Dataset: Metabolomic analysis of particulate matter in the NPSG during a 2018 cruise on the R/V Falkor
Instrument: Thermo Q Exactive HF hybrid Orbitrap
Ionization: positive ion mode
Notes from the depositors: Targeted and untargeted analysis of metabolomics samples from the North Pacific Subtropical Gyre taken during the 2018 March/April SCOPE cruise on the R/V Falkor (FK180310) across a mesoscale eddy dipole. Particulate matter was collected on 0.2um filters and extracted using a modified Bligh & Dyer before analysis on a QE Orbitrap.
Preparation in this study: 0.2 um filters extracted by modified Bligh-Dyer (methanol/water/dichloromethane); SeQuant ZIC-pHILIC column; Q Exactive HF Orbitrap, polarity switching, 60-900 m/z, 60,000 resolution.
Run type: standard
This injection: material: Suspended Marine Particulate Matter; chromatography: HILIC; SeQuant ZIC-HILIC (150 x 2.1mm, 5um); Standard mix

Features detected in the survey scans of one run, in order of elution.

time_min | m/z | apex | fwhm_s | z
8.70 | 140.082 | 7.5e4 | 10 | -
8.70 | 245.077 | 7.2e4 | 13 | -
8.70 | 147.113 | 6.0e4 | 36 | -
8.70 | 115.059 | 5.8e4 | 41 | -
8.70 | 137.060 | 5.4e4 | 30 | -
8.70 | 130.050 | 4.8e4 | 51 | -
8.70 | 60.058 | 4.4e4 | 21 | -
8.71 | 101.028 | 4.3e4 | 7 | -
8.72 | 190.121 | 1.1e5 | 11 | -
8.72 | 143.081 | 1.0e5 | 19 | -
8.72 | 65.012 | 3.6e4 | 12 | -
8.74 | 229.107 | 7.0e4 | 54 | -
8.74 | 227.308 | 4.7e4 | 9 | -
8.74 | 444.867 | 4.6e4 | 20 | -
8.74 | 113.096 | 3.8e4 | 12 | -
8.75 | 442.869 | 4.3e4 | 22 | -
8.75 | 226.034 | 4.2e4 | 26 | -
8.77 | 210.113 | 5.2e4 | 17 | -
8.77 | 183.138 | 3.9e4 | 15 | -
8.79 | 207.073 | 1.1e5 | 89 | -
8.79 | 226.108 | 5.4e4 | 21 | -
8.79 | 119.069 | 4.4e4 | 7 | -
8.79 | 224.128 | 4.1e4 | 33 | -
8.79 | 222.057 | 3.8e4 | 10 | -
8.79 | 84.045 | 3.5e4 | 7 | -
8.80 | 177.091 | 4.3e4 | 13 | -
8.80 | 231.123 | 3.5e4 | 5 | -
8.82 | 140.082 | 7.2e4 | 8 | -
8.82 | 227.311 | 5.0e4 | 9 | -
8.82 | 332.207 | 4.7e4 | 12 | -
8.82 | 269.035 | 4.7e4 | 9 | -
8.82 | 502.915 | 4.5e4 | 11 | -
8.82 | 302.160 | 4.3e4 | 15 | -
8.82 | 152.047 | 4.3e4 | 7 | -
8.82 | 114.055 | 4.0e4 | 19 | -
8.82 | 311.185 | 3.7e4 | 8 | -
8.82 | 138.066 | 3.6e4 | 8 | -
8.82 | 436.254 | 3.2e4 | 10 | -
8.83 | 310.310 | 7.4e4 | 166 | -
8.83 | 112.087 | 5.3e4 | 31 | -
